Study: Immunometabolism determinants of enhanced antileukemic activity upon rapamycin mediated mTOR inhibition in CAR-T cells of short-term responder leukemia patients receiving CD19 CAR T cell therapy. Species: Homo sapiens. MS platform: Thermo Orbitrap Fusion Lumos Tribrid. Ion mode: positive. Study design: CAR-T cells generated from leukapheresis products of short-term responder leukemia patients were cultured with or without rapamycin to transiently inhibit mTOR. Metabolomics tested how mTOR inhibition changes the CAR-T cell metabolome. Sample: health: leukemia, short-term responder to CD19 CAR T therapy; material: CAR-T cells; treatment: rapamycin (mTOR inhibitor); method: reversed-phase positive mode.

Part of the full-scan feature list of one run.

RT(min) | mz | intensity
16.02 | 332.170 | 1.1e6
16.02 | 446.311 | 6.2e5
16.02 | 340.196 | 5.9e5
16.02 | 283.116 | 5.1e5
16.02 | 536.307 | 4.9e5
16.03 | 542.478 | 8.8e5
16.03 | 372.274 | 8.2e5
16.03 | 407.244 | 6.1e5
16.03 | 527.246 | 4.3e5
16.04 | 136.112 | 1.7e6
16.04 | 654.332 | 1.2e6
16.04 | 637.306 | 8.7e5
16.04 | 384.347 | 5.7e5
16.04 | 185.117 | 5.7e5
16.04 | 243.123 | 5.2e5
16.04 | 123.093 | 4.2e5
16.05 | 518.334 | 6.7e5
16.05 | 335.221 | 6.1e5
16.05 | 327.217 | 5.9e5
16.05 | 437.255 | 5.7e5
16.05 | 271.190 | 5.0e5
16.05 | 519.403 | 4.1e5
16.06 | 473.281 | 1.9e6
16.06 | 288.181 | 1.7e6
16.06 | 450.379 | 1.4e6
16.06 | 341.305 | 1.1e6
16.06 | 328.212 | 8.8e5
16.06 | 402.285 | 7.9e5
16.06 | 158.154 | 7.1e5
16.06 | 438.379 | 5.6e5
16.06 | 528.499 | 5.6e5
16.06 | 299.185 | 5.6e5
16.06 | 803.600 | 4.9e5
16.07 | 330.228 | 1.4e6
16.07 | 366.249 | 1.1e6
16.07 | 508.312 | 6.7e5
16.07 | 481.279 | 6.4e5
16.07 | 452.286 | 5.4e5
16.07 | 429.210 | 5.4e5
16.08 | 346.186 | 9.3e5
16.08 | 262.165 | 9.1e5
16.08 | 347.225 | 7.5e5
16.08 | 376.269 | 7.1e5
16.08 | 479.410 | 6.8e5
16.08 | 283.190 | 6.7e5
16.08 | 137.132 | 5.0e5
16.09 | 271.154 | 1.4e6
16.09 | 151.112 | 1.3e6
16.09 | 443.263 | 6.7e5
16.09 | 492.317 | 6.2e5
16.09 | 221.117 | 5.8e5
16.09 | 464.249 | 5.8e5
16.09 | 191.107 | 5.6e5
16.09 | 488.286 | 5.5e5
16.09 | 151.148 | 5.3e5
16.09 | 153.113 | 1.8e6
16.09 | 151.098 | 1.1e6
16.09 | 165.127 | 5.2e5
16.09 | 170.118 | 5.1e5
16.09 | 297.206 | 4.8e5
16.09 | 554.478 | 4.8e5
16.10 | 128.118 | 1.9e6
16.10 | 112.087 | 1.9e6
16.10 | 110.071 | 1.7e6
16.10 | 138.103 | 1.2e6
16.10 | 155.129 | 1.0e6
16.10 | 510.488 | 7.2e5
16.11 | 409.184 | 1.5e6
16.11 | 197.117 | 1.0e6
16.11 | 376.196 | 7.1e5
16.11 | 147.117 | 6.1e5
16.11 | 446.239 | 6.0e5
16.11 | 496.312 | 5.5e5
16.11 | 571.309 | 4.2e5
16.12 | 421.368 | 1.3e6
16.12 | 278.160 | 1.1e6
16.12 | 180.102 | 8.0e5
16.12 | 537.488 | 5.9e5
16.12 | 250.144 | 5.3e5
16.12 | 499.289 | 5.2e5
16.13 | 426.394 | 1.9e6
16.13 | 471.105 | 1.1e6
16.13 | 213.148 | 8.2e5
16.13 | 777.233 | 6.4e5
16.13 | 313.201 | 6.2e5
16.13 | 415.232 | 4.8e5
16.13 | 553.299 | 3.8e5
16.14 | 290.197 | 9.9e5
16.14 | 393.266 | 6.2e5
16.14 | 289.165 | 6.0e5
16.14 | 288.217 | 5.9e5
16.14 | 704.212 | 5.9e5
16.14 | 368.228 | 5.5e5
16.14 | 454.462 | 4.7e5
16.14 | 284.186 | 4.2e5
16.15 | 468.441 | 1.7e6
16.15 | 437.435 | 1.3e6
16.15 | 269.175 | 1.2e6
16.15 | 241.144 | 1.1e6
16.15 | 175.112 | 8.9e5
16.15 | 478.265 | 5.5e5
16.15 | 153.055 | 5.1e5
16.15 | 171.149 | 4.8e5
16.16 | 322.186 | 1.6e6
16.16 | 369.226 | 1.2e6
16.16 | 434.239 | 1.0e6
16.16 | 445.366 | 8.6e5
16.16 | 161.096 | 6.9e5
16.17 | 405.373 | 1.7e6
16.17 | 450.270 | 1.5e6
16.17 | 244.154 | 8.9e5
16.17 | 439.270 | 5.9e5
16.17 | 611.185 | 5.8e5
16.17 | 299.186 | 5.4e5
16.17 | 340.197 | 5.4e5
16.17 | 930.606 | 5.1e5
16.17 | 559.434 | 4.7e5
16.18 | 237.149 | 1.6e6
16.18 | 122.101 | 1.4e6
16.18 | 448.254 | 1.2e6
16.18 | 135.117 | 1.1e6
16.18 | 279.159 | 8.3e5
16.18 | 315.180 | 8.2e5
16.18 | 610.184 | 8.1e5
16.18 | 784.587 | 7.1e5
16.18 | 733.519 | 6.9e5
16.18 | 522.291 | 6.3e5
16.18 | 519.514 | 5.3e5
16.18 | 481.425 | 4.9e5
16.18 | 154.086 | 4.7e5
16.18 | 489.393 | 4.6e5
16.18 | 370.192 | 4.5e5
16.19 | 390.212 | 1.1e6
16.19 | 271.190 | 4.2e5
16.20 | 145.101 | 4.8e5
16.22 | 689.493 | 1.7e6
16.22 | 711.505 | 9.5e5
16.22 | 221.154 | 6.5e5
16.22 | 554.479 | 5.9e5
16.22 | 379.321 | 5.5e5
16.22 | 587.305 | 5.3e5
16.22 | 123.093 | 5.2e5
16.22 | 400.269 | 4.5e5
16.23 | 667.479 | 2.1e6
16.23 | 157.086 | 7.9e5
16.23 | 207.138 | 7.7e5
16.23 | 203.220 | 5.5e5
16.23 | 1224.337 | 5.3e5
16.23 | 200.237 | 5.2e5
16.23 | 335.184 | 4.8e5
16.23 | 572.488 | 4.1e5
16.24 | 110.071 | 1.9e6
16.24 | 149.622 | 9.1e5
16.25 | 165.113 | 1.3e6
16.26 | 111.092 | 1.7e6
16.26 | 215.128 | 7.7e5
16.26 | 337.274 | 6.3e5
16.26 | 438.379 | 5.0e5
16.26 | 788.608 | 4.5e5
16.27 | 149.615 | 1.0e6
16.27 | 504.317 | 6.5e5
16.27 | 852.251 | 5.7e5
16.27 | 161.132 | 6.7e5
16.27 | 185.117 | 5.6e5
16.27 | 353.342 | 5.2e5
16.29 | 790.538 | 6.1e5
16.29 | 626.572 | 4.5e5
16.29 | 518.333 | 4.2e5
16.30 | 349.199 | 7.6e5
16.30 | 377.236 | 5.0e5
16.31 | 149.610 | 1.3e6
16.31 | 552.535 | 7.5e5
16.32 | 122.091 | 9.1e5
16.32 | 480.280 | 8.3e5
16.32 | 423.275 | 7.5e5
16.32 | 291.121 | 5.9e5
16.32 | 421.220 | 5.6e5
16.32 | 585.288 | 5.5e5
16.33 | 138.099 | 6.1e5
16.33 | 265.105 | 5.9e5
16.33 | 191.107 | 5.9e5
16.33 | 527.283 | 5.8e5
16.34 | 513.387 | 1.6e6
16.34 | 685.435 | 9.4e5
16.34 | 459.257 | 8.1e5
16.34 | 525.267 | 7.6e5
16.34 | 455.264 | 7.3e5
16.34 | 147.117 | 7.3e5
16.34 | 321.168 | 6.9e5
16.34 | 577.444 | 6.3e5
16.34 | 404.198 | 5.9e5
16.34 | 601.518 | 5.0e5
16.34 | 413.178 | 1.4e6
16.34 | 477.230 | 1.4e6
16.34 | 485.236 | 1.0e6
16.34 | 491.374 | 1.0e6
16.34 | 351.142 | 8.3e5
16.34 | 587.304 | 7.9e5
16.34 | 518.265 | 7.3e5
16.34 | 458.244 | 6.6e5
